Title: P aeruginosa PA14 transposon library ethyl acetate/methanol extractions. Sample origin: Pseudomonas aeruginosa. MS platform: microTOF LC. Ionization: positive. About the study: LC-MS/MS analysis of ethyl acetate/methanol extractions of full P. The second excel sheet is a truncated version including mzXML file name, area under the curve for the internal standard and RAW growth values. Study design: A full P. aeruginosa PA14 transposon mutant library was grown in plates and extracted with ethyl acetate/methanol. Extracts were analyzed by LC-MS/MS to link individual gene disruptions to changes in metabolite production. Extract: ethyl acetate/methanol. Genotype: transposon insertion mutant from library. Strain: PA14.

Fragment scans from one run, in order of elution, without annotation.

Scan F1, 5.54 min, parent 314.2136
# mz  Int.
146.060  19
147.067  7
159.067  10
160.076  11
175.064  37
184.076  14
186.052  25
188.070  43
199.062  7
202.068  9
230.120  6
260.050  7
312.200  8
314.209  100

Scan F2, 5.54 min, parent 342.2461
# mz  Int.
130.065  8
133.050  8
147.062  7
174.053  11
175.062  22
176.070  13
184.076  20
186.058  11
188.074  15
189.077  20
202.083  7
212.149  8
340.252  15
342.241  100

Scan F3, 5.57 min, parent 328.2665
# mz  Int.
153.026  4
159.068  19
172.078  13
173.080  7
175.062  3
184.076  17
185.078  6
186.093  4
187.098  2
199.101  4
225.107  3
261.945  3
326.250  39
328.264  100

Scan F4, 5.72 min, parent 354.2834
# mz  Int.
159.065  11
172.071  28
173.086  9
176.070  3
184.075  5
186.091  5
187.097  3
198.110  3
214.131  3
298.206  3
346.146  5
351.264  3
352.260  8
354.279  100

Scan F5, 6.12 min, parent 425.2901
# mz  Int.
161.126  7
274.988  6
289.010  5
307.017  15
422.177  6
425.288  100

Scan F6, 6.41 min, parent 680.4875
# mz  Int.
105.070  12
383.151  13
384.134  13
397.213  12
439.206  30
440.205  12
495.262  58
496.260  16
551.327  100
552.316  39
607.389  39
609.394  14
663.450  28
664.442  13

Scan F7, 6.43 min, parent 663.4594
# mz  Int.
147.116  6
327.081  7
328.086  5
383.140  46
439.202  57
440.209  17
495.265  100
496.269  31
497.274  5
551.327  76
552.330  27
553.343  6
607.392  30
608.400  9

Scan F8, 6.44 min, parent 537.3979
# mz  Int.
83.092  40
133.109  31
153.003  28
153.132  33
155.147  36
169.161  41
181.155  53
247.239  26
257.249  100
265.253  82
275.253  28
366.271  28
369.193  28
496.297  33

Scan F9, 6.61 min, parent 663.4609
# mz  Int.
307.110  6
327.077  7
383.139  33
384.143  13
439.200  83
440.203  13
495.262  100
496.268  26
551.327  83
552.331  29
553.332  5
607.391  26
608.394  9
663.465  5

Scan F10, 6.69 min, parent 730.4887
# mz  Int.
685.434  34
686.438  100
687.443  36
688.450  4
704.448  4

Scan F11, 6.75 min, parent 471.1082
# mz  Int.
102.092  17
116.058  28
128.148  14
172.115  100
173.114  10
176.019  12
205.179  11
311.291  13
312.291  20
328.323  19
368.347  74
369.348  14
468.441  17
469.451  10

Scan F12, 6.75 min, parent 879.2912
# mz  Int.
116.055  9
172.113  22
173.122  8
217.106  9
286.038  9
471.104  100
472.104  16
473.104  46
474.106  11

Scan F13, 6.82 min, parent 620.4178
# mz  Int.
179.171  7
217.126  7
240.958  20
271.154  8
375.182  8
377.209  6
419.209  8
429.292  5
515.341  5
537.387  6
538.384  8
577.324  9
578.333  6
620.409  100

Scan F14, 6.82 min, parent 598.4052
# mz  Int.
71.092  50
188.105  56
352.987  26
375.194  45
377.209  38
421.247  28
471.335  24
569.906  42
595.276  29
595.472  23
596.288  100

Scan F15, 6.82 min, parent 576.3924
# mz  Int.
116.017  7
143.024  5
240.955  7
242.948  6
259.177  5
260.173  8
289.064  8
397.786  5
405.194  5
504.374  6
537.305  5
543.276  12
574.454  6
576.387  100

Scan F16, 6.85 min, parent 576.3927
# mz  Int.
71.086  37
83.086  28
133.087  49
147.108  40
166.086  100
175.090  26
214.112  51
242.968  29
365.235  33
387.165  26
421.299  33
459.316  40
479.213  43
488.241  25

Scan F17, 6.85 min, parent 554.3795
# mz  Int.
97.099  51
116.072  58
133.087  100
177.112  60
185.106  49
350.238  56
374.811  67
402.349  91
423.237  60
466.489  93
471.334  63
507.276  56
530.044  74
551.357  51

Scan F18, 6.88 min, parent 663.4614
# mz  Int.
307.107  6
327.081  9
383.140  40
439.200  67
440.208  10
495.265  100
496.269  25
497.274  8
551.326  72
552.327  23
553.333  6
607.392  24
608.397  18
663.454  5

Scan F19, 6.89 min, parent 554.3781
# mz  Int.
144.077  16
176.053  8
177.095  7
203.175  8
221.136  11
234.118  10
300.688  11
331.156  7
378.225  10
427.300  7
441.327  10
471.127  8
499.518  9
554.376  100

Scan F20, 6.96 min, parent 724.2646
# mz  Int.
495.264  8
667.202  7
683.227  28
684.233  6
685.227  9
685.433  100
686.439  26

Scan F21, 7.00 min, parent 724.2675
# mz  Int.
439.199  5
440.199  4
495.263  5
683.230  44
684.234  10
685.228  15
685.432  100
686.232  7
686.437  31

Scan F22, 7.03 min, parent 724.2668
# mz  Int.
551.319  7
667.204  7
683.227  25
684.237  6
685.218  11
685.430  100
686.433  31

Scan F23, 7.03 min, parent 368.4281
# mz  Int.
324.324  5
368.425  100

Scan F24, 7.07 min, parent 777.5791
# mz  Int.
191.006  32
218.122  34
219.182  28
260.160  100
261.171  27
265.193  29
287.181  26
288.186  54
289.182  27
301.207  29
396.248  28
402.323  29
439.293  65
444.385  27

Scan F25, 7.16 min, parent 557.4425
# mz  Int.
149.024  2
271.186  2
274.151  2
288.193  2
302.171  2
316.124  1
327.132  2
436.014  1
446.512  2
472.027  3
554.371  4
554.885  2
555.490  3
557.435  100

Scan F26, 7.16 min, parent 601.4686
# mz  Int.
122.102  5
176.019  7
240.145  4
260.173  5
261.161  7
268.056  4
288.198  9
317.315  5
402.248  5
498.322  5
583.392  6
598.402  5
599.467  5
601.469  100

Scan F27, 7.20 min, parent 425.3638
# mz  Int.
216.188  3
407.055  3
422.383  3
423.319  13
425.358  100

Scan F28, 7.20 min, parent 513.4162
# mz  Int.
172.117  9
227.196  9
228.013  6
286.026  6
313.194  9
441.340  8
471.098  19
494.472  5
510.487  5
511.445  7
513.409  100

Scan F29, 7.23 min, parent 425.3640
# mz  Int.
243.107  4
359.217  4
391.273  6
393.275  4
407.291  4
423.323  87
425.361  100

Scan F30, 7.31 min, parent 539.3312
# mz  Int.
176.070  8
183.065  5
186.088  8
227.120  9
229.151  5
260.143  5
309.024  5
371.180  6
386.163  6
425.142  5
441.211  14
497.278  100
498.293  21
539.323  12

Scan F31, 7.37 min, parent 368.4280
# mz  Int.
246.188  4
284.294  11
302.315  3
324.302  3
366.369  3
368.425  100

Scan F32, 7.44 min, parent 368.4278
# mz  Int.
238.144  7
284.297  5
284.886  4
288.296  4
348.297  5
368.426  100

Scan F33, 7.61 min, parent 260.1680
# mz  Int.
132.051  6
146.059  25
147.066  21
159.069  25
162.054  6
175.063  29
176.077  8
186.060  5
188.070  15
199.088  6
260.165  100

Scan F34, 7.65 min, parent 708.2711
# mz  Int.
279.114  11
299.021  17
315.052  9
333.051  11
335.060  9
383.083  8
433.119  12
527.053  8
651.204  29
652.209  10
667.231  100
668.235  43
669.227  43
670.235  12

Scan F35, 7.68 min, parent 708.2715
# mz  Int.
316.089  12
415.103  16
417.128  15
433.113  14
435.095  14
481.071  11
595.121  14
613.197  13
651.206  24
653.202  14
667.237  100
668.242  27
669.232  64
670.231  29

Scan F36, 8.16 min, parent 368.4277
# mz  Int.
368.203  4
368.420  100

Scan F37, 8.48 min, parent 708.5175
# mz  Int.
383.147  10
434.193  8
439.197  40
440.210  15
495.265  100
496.270  33
497.263  9
551.329  83
552.331  22
607.392  78
608.392  25
663.451  39
664.452  25
665.469  11

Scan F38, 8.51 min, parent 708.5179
# mz  Int.
194.191  12
197.975  11
251.032  13
383.148  20
439.196  42
495.263  100
496.271  54
551.330  77
552.332  30
607.390  85
608.390  49
663.451  27
664.457  19
706.386  11
